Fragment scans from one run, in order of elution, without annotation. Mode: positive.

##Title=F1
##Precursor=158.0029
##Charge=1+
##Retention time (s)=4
mz | Abund
---: | ---:
55.9349 | 23
78.9971 | 73
84.9597 | 19
97.0076 | 361
106.9919 | 442
125.0024 | 999
128.9506 | 31
135.9453 | 17
146.9612 | 17
153.9559 | 11
158.0029 | 21

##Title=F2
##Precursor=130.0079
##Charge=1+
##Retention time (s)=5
mz | Abund
---: | ---:
56.9652 | 12
60.9581 | 40
60.9868 | 14
71.9296 | 16
78.9972 | 123
84.9598 | 48
87.0041 | 151
87.9555 | 15
88.9526 | 516
89.9398 | 21
96.0095 | 14
97.0076 | 999
102.0131 | 16
102.0219 | 18
106.9632 | 127
107.0008 | 15
107.9504 | 28
113.9637 | 56
120.0236 | 245
124.9737 | 58
125.0027 | 11
125.9611 | 38
130.0080 | 34

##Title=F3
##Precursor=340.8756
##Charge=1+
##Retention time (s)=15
mz | Abund
---: | ---:
59.0024 | 14
80.9480 | 868
82.9450 | 47
90.9767 | 999
158.9637 | 26
204.9572 | 232
266.8930 | 20
272.9433 | 70
294.8575 | 23
312.8761 | 109

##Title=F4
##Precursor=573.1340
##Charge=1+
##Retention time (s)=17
mz | Abund
---: | ---:
80.9478 | 33
98.9751 | 34
143.0022 | 28
158.9969 | 107
170.9964 | 142
177.0080 | 49
185.0127 | 80
189.0073 | 81
194.9967 | 30
201.0073 | 31
203.0227 | 38
213.0060 | 87
219.0177 | 142
231.0176 | 33
237.0282 | 48
261.0279 | 576
262.0319 | 29
273.0280 | 95
279.0383 | 999
280.0424 | 26
291.0377 | 49
321.0487 | 217
333.0486 | 129
383.0853 | 27
407.0872 | 112
425.0971 | 287
467.1066 | 140
527.1293 | 37

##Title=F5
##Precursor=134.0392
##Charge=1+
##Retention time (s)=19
mz | Abund
---: | ---:
56.9652 | 33
60.9867 | 15
74.0239 | 15
74.9311 | 23
78.9972 | 65
84.9598 | 579
86.0965 | 32
92.9496 | 55
93.0126 | 58
97.0076 | 425
102.0130 | 73
102.9703 | 136
106.9918 | 11
110.9604 | 12
111.0233 | 745
120.0236 | 999
120.9808 | 62
121.0271 | 15
122.9946 | 27
125.0028 | 25
125.9861 | 11
132.0000 | 38
134.0392 | 472

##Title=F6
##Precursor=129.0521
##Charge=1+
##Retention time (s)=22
mz | Abund
---: | ---:
56.9653 | 44
60.9581 | 36
60.9868 | 15
78.9972 | 117
84.0445 | 80
84.9599 | 20
86.0260 | 13
86.9558 | 31
86.9639 | 19
86.9927 | 24
87.9558 | 33
88.9526 | 570
95.0309 | 13
97.0076 | 999
100.0243 | 87
101.0252 | 24
102.0131 | 18
102.0219 | 28
105.0033 | 67
106.0040 | 24
106.9632 | 134
107.0008 | 26
118.0348 | 36
119.0360 | 13
120.0237 | 258
123.0139 | 17
124.9737 | 63
129.0522 | 82

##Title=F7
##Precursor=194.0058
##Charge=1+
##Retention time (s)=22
mz | Abund
---: | ---:
56.9652 | 37
58.0656 | 76
58.9609 | 31
84.9598 | 129
102.9702 | 36
135.0441 | 245
140.9795 | 44
141.9703 | 31
142.9780 | 30
147.0327 | 12
149.0603 | 22
156.9744 | 23
158.9902 | 252
161.9579 | 25
168.9744 | 33
170.9622 | 28
170.9736 | 42
170.9900 | 128
174.9847 | 322
175.0277 | 24
175.9555 | 60
182.0064 | 21
182.9359 | 118
184.9408 | 12
184.9694 | 27
189.0005 | 999
190.0009 | 29
191.9413 | 297

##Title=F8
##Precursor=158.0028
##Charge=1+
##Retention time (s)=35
mz | Abund
---: | ---:
55.9349 | 13
78.9972 | 93
84.9597 | 14
97.0076 | 361
106.9919 | 481
125.0025 | 999
128.9507 | 17
158.0029 | 23

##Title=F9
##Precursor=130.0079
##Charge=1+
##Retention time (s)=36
mz | Abund
---: | ---:
56.9653 | 13
60.9581 | 43
60.9868 | 14
71.9295 | 11
77.9990 | 13
78.9972 | 122
84.9598 | 50
87.0041 | 160
87.9559 | 16
88.9526 | 592
96.0094 | 17
97.0076 | 999
102.0132 | 18
102.0218 | 24
106.9631 | 138
107.0008 | 21
107.9504 | 13
113.9637 | 59
120.0236 | 256
124.9737 | 62
125.0025 | 13
125.9609 | 23
130.0078 | 34

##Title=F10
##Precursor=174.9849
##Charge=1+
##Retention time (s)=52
mz | Abund
---: | ---:
74.9312 | 14
78.9972 | 31
84.9598 | 112
87.0441 | 22
92.9497 | 39
97.0077 | 153
102.9704 | 18
106.9920 | 329
115.0390 | 29
125.0026 | 805
130.0081 | 18
132.9027 | 24
148.0186 | 26
154.9572 | 42
156.9746 | 64
158.0030 | 223
161.9581 | 46
163.9628 | 235
166.0293 | 26
170.9635 | 18
172.9679 | 104
174.9850 | 999

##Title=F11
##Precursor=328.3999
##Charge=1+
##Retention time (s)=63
mz | Abund
---: | ---:
56.9312 | 53
58.9338 | 61
102.9700 | 77
204.9344 | 81
263.9045 | 420
268.9221 | 93
286.9325 | 999
290.9009 | 320
293.8904 | 362
295.8943 | 331
300.8853 | 337
302.8976 | 617
304.9012 | 583
304.9355 | 75
310.8874 | 140
311.8996 | 350
314.8830 | 126
316.8941 | 88

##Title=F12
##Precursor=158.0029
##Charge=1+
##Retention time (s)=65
mz | Abund
---: | ---:
55.9349 | 13
78.9972 | 76
84.9598 | 13
97.0076 | 366
106.9920 | 423
125.0026 | 999
128.9506 | 15
148.0185 | 11
158.0030 | 20

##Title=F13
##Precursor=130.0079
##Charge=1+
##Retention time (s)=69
mz | Abund
---: | ---:
56.9652 | 12
60.9581 | 36
60.9869 | 16
77.9987 | 10
78.9972 | 124
84.9598 | 49
87.0041 | 124
87.9558 | 14
88.9526 | 536
96.0093 | 17
97.0076 | 999
102.0132 | 17
102.0218 | 27
106.9631 | 125
107.0008 | 18
107.9506 | 14
113.9637 | 45
120.0236 | 252
124.9737 | 55
125.9610 | 16
130.0080 | 33

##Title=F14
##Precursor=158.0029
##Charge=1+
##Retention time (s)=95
mz | Abund
---: | ---:
55.9349 | 13
78.9972 | 68
84.9597 | 12
97.0076 | 367
106.9919 | 421
125.0025 | 999
128.9506 | 17
146.9611 | 10
148.0185 | 11
158.0029 | 19

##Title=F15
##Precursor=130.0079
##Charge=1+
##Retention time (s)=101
mz | Abund
---: | ---:
56.9653 | 14
60.9581 | 40
60.9868 | 12
78.9972 | 116
84.9598 | 44
87.0041 | 112
87.9557 | 14
88.9526 | 552
96.0093 | 12
97.0076 | 999
102.0132 | 16
102.0217 | 19
102.9701 | 11
106.9631 | 129
107.0007 | 22
107.9502 | 14
113.9637 | 34
120.0236 | 260
124.9737 | 54
125.9608 | 19
130.0079 | 35

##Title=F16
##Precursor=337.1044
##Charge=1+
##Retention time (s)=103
mz | Abund
---: | ---:
84.9600 | 18
258.9368 | 32
268.9224 | 31
272.8868 | 19
280.9199 | 36
286.9309 | 210
290.8964 | 957
291.8973 | 170
294.9172 | 71
295.8901 | 22
295.9179 | 251
296.9174 | 217
302.8961 | 23
308.9074 | 881
309.9086 | 159
313.9292 | 22
314.8793 | 247
314.9265 | 359
318.9053 | 210
319.9055 | 28
320.1096 | 19
320.8863 | 37
323.8776 | 26
326.9230 | 25
327.8861 | 26
332.8898 | 37
334.8813 | 37
337.1047 | 999

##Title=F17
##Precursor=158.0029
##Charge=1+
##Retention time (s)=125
mz | Abund
---: | ---:
78.9972 | 77
84.9597 | 10
97.0076 | 365
106.9920 | 435
125.0025 | 999
128.9506 | 13
148.0185 | 11
158.0029 | 21

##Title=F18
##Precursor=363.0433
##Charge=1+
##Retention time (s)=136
mz | Abund
---: | ---:
84.9597 | 69
102.9696 | 11
180.0444 | 70
198.0547 | 41
208.0394 | 270
209.0420 | 11
226.0500 | 136
231.9948 | 24
232.9284 | 32
250.0050 | 10
250.9380 | 14
260.0006 | 12
271.0861 | 36
278.0111 | 34
279.0911 | 13
289.0971 | 25
303.0755 | 10
317.0361 | 81
335.0481 | 386
336.0502 | 31
344.0542 | 68
353.0593 | 999
354.0621 | 89
363.0435 | 552

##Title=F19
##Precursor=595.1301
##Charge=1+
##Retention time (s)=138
mz | Abund
---: | ---:
161.0549 | 14
279.0899 | 58
301.0717 | 66
317.0464 | 999
318.0477 | 77
320.2978 | 14
323.0542 | 22
335.0491 | 108
344.0536 | 78
353.0592 | 124
371.0697 | 92
465.0886 | 14
477.5739 | 16
485.3037 | 93
486.3052 | 24

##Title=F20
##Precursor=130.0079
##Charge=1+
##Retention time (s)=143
mz | Abund
---: | ---:
56.9653 | 13
60.9581 | 50
60.9869 | 10
68.9524 | 16
77.9991 | 19
78.9972 | 120
84.9599 | 28
86.0064 | 10
86.0259 | 11
87.0041 | 250
87.9558 | 15
88.9527 | 611
95.0310 | 11
96.0093 | 33
97.0077 | 999
99.0120 | 13
102.0131 | 15
102.0217 | 15
106.9632 | 137
107.0008 | 14
107.9506 | 10
113.9637 | 84
120.0237 | 260
124.9737 | 61
130.0079 | 32

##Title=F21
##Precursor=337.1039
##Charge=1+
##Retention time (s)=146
mz | Abund
---: | ---:
84.9596 | 38
232.9287 | 38
258.9372 | 29
268.9212 | 65
272.8835 | 34
280.9198 | 33
286.9317 | 250
290.8964 | 997
291.0909 | 39
291.8977 | 170
294.9165 | 34
295.9178 | 248
296.8678 | 35
296.9156 | 256
300.8859 | 36
308.9071 | 999
309.9077 | 110
313.9280 | 30
314.8814 | 295
314.9262 | 551
318.9023 | 118
318.9364 | 26
326.9214 | 36
327.8874 | 25
332.8893 | 116
332.9361 | 67
334.8844 | 91
337.1043 | 931

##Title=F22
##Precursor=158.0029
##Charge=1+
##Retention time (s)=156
mz | Abund
---: | ---:
78.9972 | 77
84.9598 | 11
97.0076 | 359
106.9920 | 438
125.0025 | 999
148.0185 | 10
158.0029 | 21

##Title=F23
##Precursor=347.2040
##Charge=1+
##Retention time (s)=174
mz | Abund
---: | ---:
84.9600 | 30
150.0697 | 15
175.9405 | 17
293.9337 | 27
294.9105 | 84
296.9244 | 22
300.8843 | 72
301.8844 | 23
310.8861 | 20
311.8831 | 22
311.9445 | 103
312.8817 | 23
312.9285 | 20
318.9051 | 212
319.9006 | 36
320.8868 | 126
321.3861 | 35
321.8840 | 68
322.3810 | 17
328.8897 | 23
329.8927 | 121
330.3911 | 29
330.8906 | 19
332.8770 | 25
336.9149 | 165
337.9159 | 18
342.9325 | 20
347.2046 | 999

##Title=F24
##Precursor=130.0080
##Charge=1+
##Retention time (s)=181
mz | Abund
---: | ---:
56.9651 | 14
60.9581 | 45
60.9869 | 13
68.9524 | 28
77.9989 | 31
78.9972 | 127
79.0179 | 12
84.9598 | 21
86.0065 | 18
86.0258 | 19
87.0041 | 396
87.9557 | 15
88.9527 | 557
95.0309 | 20
96.0094 | 50
97.0077 | 999
99.0125 | 11
102.0130 | 23
102.0216 | 15
106.9632 | 131
107.0008 | 12
113.9637 | 135
120.0237 | 255
124.9739 | 55
125.0031 | 10
130.0079 | 33

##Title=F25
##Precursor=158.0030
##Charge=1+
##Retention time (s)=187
mz | Abund
---: | ---:
78.9973 | 81
97.0077 | 368
106.9920 | 446
125.0026 | 999
148.0186 | 11
158.0030 | 20

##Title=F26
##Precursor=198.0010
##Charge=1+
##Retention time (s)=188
mz | Abund
---: | ---:
84.9599 | 45
97.0076 | 21
106.9921 | 72
125.0026 | 160
156.9745 | 79
158.0031 | 82
174.9851 | 999
175.9557 | 43
175.9843 | 22
176.0135 | 53
179.9903 | 48
184.9608 | 27
198.0011 | 402

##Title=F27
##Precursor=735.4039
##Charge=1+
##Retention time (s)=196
mz | Abund
---: | ---:
84.0809 | 999
123.1169 | 347
166.1591 | 433
298.2003 | 816

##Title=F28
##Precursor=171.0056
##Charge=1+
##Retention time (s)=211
mz | Abund
---: | ---:
56.9653 | 17
60.9582 | 17
72.0447 | 46
78.9974 | 21
83.0856 | 18
84.9599 | 102
87.9559 | 24
88.9527 | 999
89.0711 | 84
97.0077 | 182
102.9703 | 21
106.9632 | 237
120.0238 | 97
120.9805 | 13
121.0076 | 12
124.9737 | 103
125.0027 | 14
129.9798 | 29
130.0081 | 155
130.9666 | 29
139.0184 | 28
142.9845 | 11
147.9899 | 69
148.0184 | 260
148.9771 | 66
167.9668 | 20

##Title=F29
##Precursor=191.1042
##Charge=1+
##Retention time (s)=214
mz | Abund
---: | ---:
56.9653 | 69
84.9598 | 999
88.9527 | 55
102.9703 | 195
105.9630 | 19
116.9662 | 55
118.9841 | 36
120.9807 | 102
127.9894 | 22
128.0193 | 380
132.9029 | 39
139.9823 | 124
143.9969 | 80
146.0298 | 77
158.9278 | 23
161.9579 | 49
162.9570 | 52
163.9548 | 22
167.9775 | 215
169.0394 | 51
175.9551 | 72
176.9386 | 41
176.9544 | 191
177.9521 | 77
184.9611 | 47
185.9594 | 100
186.9570 | 67
191.1042 | 129

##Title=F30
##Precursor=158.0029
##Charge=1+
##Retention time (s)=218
mz | Abund
---: | ---:
78.9972 | 73
97.0077 | 370
106.9920 | 440
125.0026 | 999
148.0186 | 12
158.0029 | 20

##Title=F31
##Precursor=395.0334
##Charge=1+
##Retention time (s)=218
mz | Abund
---: | ---:
306.0624 | 21
338.8678 | 77
349.0264 | 69
352.0168 | 42
356.8800 | 57
366.8642 | 131
367.0387 | 848
367.8661 | 13
368.0430 | 65
370.0248 | 73
384.8761 | 64
385.0494 | 999
386.0529 | 80
395.0339 | 35

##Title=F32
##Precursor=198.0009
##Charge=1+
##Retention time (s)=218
mz | Abund
---: | ---:
84.9599 | 44
97.0077 | 32
106.9920 | 102
125.0027 | 222
156.9746 | 72
158.0031 | 124
166.9501 | 11
174.9851 | 999
175.9556 | 47
175.9845 | 27
176.0135 | 75
179.9904 | 49
184.9608 | 26
198.0011 | 440

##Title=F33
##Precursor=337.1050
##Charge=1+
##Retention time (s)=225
mz | Abund
---: | ---:
84.9599 | 25
119.0241 | 24
144.1659 | 25
204.9337 | 28
232.9282 | 178
245.9141 | 23
250.9385 | 108
268.9218 | 41
272.8878 | 36
286.9319 | 322
290.8966 | 999
291.8968 | 138
294.9171 | 52
295.9186 | 148
296.8711 | 26
296.9164 | 265
300.8837 | 85
308.9077 | 888
309.9056 | 121
310.8864 | 27
313.9275 | 38
314.8818 | 398
314.9266 | 578
318.9005 | 31
332.8954 | 164
332.9318 | 32
335.3832 | 25
337.1047 | 798

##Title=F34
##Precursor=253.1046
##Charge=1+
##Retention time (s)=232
mz | Abund
---: | ---:
56.9653 | 53
84.9598 | 641
99.9871 | 101
102.9704 | 84
117.9978 | 108
121.0624 | 241
123.0417 | 937
136.0084 | 44
137.0574 | 393
165.0887 | 169
179.0679 | 251
203.9345 | 999
204.9336 | 175
208.9267 | 129
212.9395 | 950
213.9390 | 99
217.9319 | 961
218.9313 | 222
221.9254 | 140
221.9457 | 36
223.9301 | 215
226.9369 | 943
227.9361 | 171
230.9300 | 329
232.9356 | 262
234.9516 | 532
248.9407 | 862
253.1046 | 273

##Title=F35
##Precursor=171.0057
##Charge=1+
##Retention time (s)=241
mz | Abund
---: | ---:
56.9655 | 10
60.9580 | 20
72.0447 | 46
78.9972 | 24
83.0858 | 14
84.9599 | 68
87.9559 | 25
88.9528 | 999
89.0711 | 76
97.0077 | 189
102.9706 | 20
106.9633 | 243
120.0238 | 119
124.9739 | 108
129.9799 | 25
130.0082 | 180
130.9665 | 17
139.0181 | 25
147.9899 | 76
148.0185 | 308
148.9771 | 54
167.9673 | 10

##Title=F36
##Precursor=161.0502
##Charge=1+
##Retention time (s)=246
mz | Abund
---: | ---:
56.9652 | 41
72.0811 | 33
84.9598 | 999
97.0077 | 41
97.9914 | 22
102.9703 | 227
106.9919 | 22
113.9638 | 34
116.0018 | 51
120.0235 | 33
120.9808 | 86
125.0029 | 40
125.9863 | 18
127.0066 | 33
131.9743 | 24
134.0127 | 58
137.9871 | 32
138.0342 | 934
138.9859 | 11
143.9968 | 91
161.0503 | 183

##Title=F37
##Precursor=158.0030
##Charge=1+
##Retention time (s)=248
mz | Abund
---: | ---:
78.9972 | 70
84.9598 | 11
97.0077 | 381
106.9920 | 427
125.0026 | 999
130.0079 | 10
148.0186 | 14
158.0030 | 20

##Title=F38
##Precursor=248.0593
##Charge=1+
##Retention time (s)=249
mz | Abund
---: | ---:
56.9653 | 97
84.9599 | 135
123.1167 | 25
124.0868 | 44
174.9856 | 99
184.9694 | 929
191.9413 | 43
192.9116 | 22
192.9399 | 20
194.9458 | 19
200.9470 | 16
207.0330 | 68
207.1357 | 19
207.9857 | 113
210.9213 | 16
212.9394 | 41
221.9242 | 27
224.9280 | 26
225.0438 | 999
225.9967 | 21
226.0466 | 86
230.9300 | 93
231.9287 | 17
234.9237 | 16
242.9066 | 39
243.0541 | 582
244.0580 | 27
248.0593 | 22

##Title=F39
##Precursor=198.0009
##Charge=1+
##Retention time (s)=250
mz | Abund
---: | ---:
74.9311 | 12
84.9598 | 95
97.0077 | 45
102.9704 | 24
106.9919 | 153
120.9806 | 10
125.0026 | 366
156.9744 | 68
158.0030 | 216
161.9577 | 12
166.9498 | 11
174.9850 | 999
175.9555 | 62
175.9845 | 22
176.0134 | 123
176.9892 | 10
179.9903 | 49
184.9606 | 40
198.0009 | 437

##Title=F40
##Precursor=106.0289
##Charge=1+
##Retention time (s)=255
mz | Abund
---: | ---:
53.0395 | 10
56.9653 | 138
60.9583 | 16
60.9870 | 14
64.9277 | 108
64.9551 | 999
74.0080 | 30
78.9973 | 90
79.0547 | 17
83.0130 | 494
84.9599 | 187
86.0261 | 15
88.9532 | 14
92.0182 | 352
95.0312 | 17
95.0494 | 29
97.0077 | 615
102.9702 | 23

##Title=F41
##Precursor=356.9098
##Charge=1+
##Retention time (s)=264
mz | Abund
---: | ---:
84.9598 | 37
90.9768 | 999
102.8964 | 34
143.0933 | 35
220.9347 | 703
277.1254 | 31
288.9222 | 247
314.8788 | 48
318.8806 | 60
319.8845 | 45
320.8603 | 67
328.8871 | 55

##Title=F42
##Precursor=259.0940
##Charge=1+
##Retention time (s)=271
mz | Abund
---: | ---:
84.9599 | 139
88.9527 | 47
102.9704 | 31
162.9206 | 46
180.9318 | 59
198.9419 | 16
208.9260 | 67
208.9555 | 58
212.9386 | 12
218.9488 | 17
221.9249 | 90
226.9368 | 25
230.9300 | 194
233.9188 | 50
234.9517 | 999
235.9268 | 43
235.9510 | 591
236.9217 | 193
236.9497 | 495
242.9227 | 49
244.9306 | 31
248.9402 | 140
249.9409 | 14
252.9629 | 57
253.9621 | 42
254.9318 | 115
254.9595 | 64
259.0933 | 220

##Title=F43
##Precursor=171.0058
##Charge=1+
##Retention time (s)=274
mz | Abund
---: | ---:
56.9653 | 13
57.0704 | 18
60.9582 | 14
72.0447 | 39
78.9974 | 17
83.0858 | 11
84.9598 | 49
87.9561 | 22
88.9527 | 999
89.0710 | 64
97.0077 | 180
102.9705 | 12
106.9632 | 239
120.0238 | 96
124.9738 | 118
129.9795 | 34
130.0081 | 145
130.9665 | 24
139.0185 | 20
142.9846 | 15
147.9900 | 74
148.0185 | 266
148.9772 | 46

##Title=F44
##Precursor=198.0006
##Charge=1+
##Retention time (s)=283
mz | Abund
---: | ---:
56.9653 | 129
74.9312 | 27
78.9972 | 16
83.0857 | 15
84.9599 | 79
97.0077 | 86
102.9703 | 17
106.9920 | 244
110.9754 | 18
125.0026 | 602
128.9861 | 39
133.9682 | 25
146.9964 | 40
151.9785 | 20
156.9739 | 57
156.9796 | 33
158.0030 | 337
161.9576 | 14
163.9627 | 30
166.9492 | 18
174.9840 | 999
175.9556 | 84
175.9818 | 25
176.0134 | 200
179.9903 | 55
184.9607 | 44
193.0021 | 601
198.0010 | 505

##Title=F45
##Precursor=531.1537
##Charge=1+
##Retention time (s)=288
mz | Abund
---: | ---:
84.9599 | 154
98.9754 | 76
116.9860 | 55
133.0649 | 576
161.0123 | 29
207.0332 | 70
221.0490 | 53
225.0437 | 999
226.0470 | 55
239.0591 | 170
243.0541 | 522
249.0433 | 25
253.0388 | 55
263.0584 | 128
267.0539 | 101
271.0492 | 58
275.0598 | 33
281.0696 | 231
293.0692 | 63
353.1053 | 89
371.1182 | 153
375.1109 | 65
381.1000 | 151
395.1159 | 56
399.1121 | 301
413.1270 | 31
467.1381 | 29
531.1544 | 60

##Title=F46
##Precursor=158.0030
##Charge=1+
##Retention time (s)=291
mz | Abund
---: | ---:
78.9972 | 69
84.9598 | 17
97.0077 | 377
102.0914 | 25
106.9920 | 408
125.0026 | 999
130.0079 | 11
148.0186 | 18
158.0030 | 20

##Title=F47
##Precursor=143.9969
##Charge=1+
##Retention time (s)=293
mz | Abund
---: | ---:
56.9653 | 126
61.0077 | 11
62.9295 | 27
70.0129 | 151
79.0181 | 905
80.0161 | 21
81.0145 | 33
84.9599 | 999
85.0180 | 10
88.0232 | 376
90.0196 | 16
91.0280 | 15
97.0077 | 27
102.9703 | 214
103.9556 | 18
116.0020 | 16
120.0237 | 104
120.9809 | 84
121.9662 | 197
122.0193 | 87
125.9864 | 13
134.0126 | 19
143.9969 | 19

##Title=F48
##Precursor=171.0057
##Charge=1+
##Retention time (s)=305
mz | Abund
---: | ---:
60.9581 | 15
72.0447 | 37
78.9972 | 16
84.9598 | 49
87.9560 | 29
88.9527 | 999
89.0710 | 62
97.0077 | 155
102.9704 | 12
106.9632 | 228
120.0238 | 83
120.0325 | 11
124.9738 | 105
129.9794 | 26
130.0082 | 113
130.9663 | 12
142.9845 | 14
147.9901 | 62
148.0184 | 189
148.9771 | 29

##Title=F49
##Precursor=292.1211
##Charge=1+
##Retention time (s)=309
mz | Abund
---: | ---:
56.9653 | 30
74.1067 | 11
84.9597 | 30
90.9765 | 63
91.0541 | 16
133.0647 | 83
176.9383 | 12
181.9499 | 14
224.9120 | 15
225.1146 | 27
232.9285 | 52
233.9177 | 70
242.9236 | 108
243.1267 | 294
243.9213 | 20
244.1309 | 15
250.9396 | 27
251.9291 | 19
253.9128 | 22
261.1375 | 148
262.9170 | 113
269.1062 | 206
287.1163 | 999
288.1197 | 51

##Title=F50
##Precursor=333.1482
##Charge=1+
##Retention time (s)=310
mz | Abund
---: | ---:
56.9653 | 11
84.9598 | 10
149.0596 | 89
243.1266 | 185
261.1363 | 69
269.1056 | 251
287.1161 | 999
288.1190 | 94
297.8966 | 13
305.1259 | 71
310.1313 | 37
329.8881 | 12

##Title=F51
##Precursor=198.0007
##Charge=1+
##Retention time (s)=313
mz | Abund
---: | ---:
56.9653 | 22
57.0703 | 51
74.9311 | 62
78.9972 | 20
84.9598 | 109
95.0857 | 11
97.0077 | 117
102.9701 | 10
106.9919 | 345
115.9573 | 18
125.0025 | 806
133.9676 | 32
151.9788 | 40
156.9742 | 81
158.0030 | 434
161.9583 | 20
163.9626 | 62
166.9503 | 25
170.9640 | 11
174.9849 | 999
175.9554 | 104
176.0134 | 270
179.9906 | 47
184.9606 | 69
198.0009 | 496

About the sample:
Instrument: Q Exactive
Study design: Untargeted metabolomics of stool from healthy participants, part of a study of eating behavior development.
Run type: blank
Method: C18 RP-UHPLC, Q Exactive, positive mode
Data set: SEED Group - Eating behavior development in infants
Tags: Metabolomics
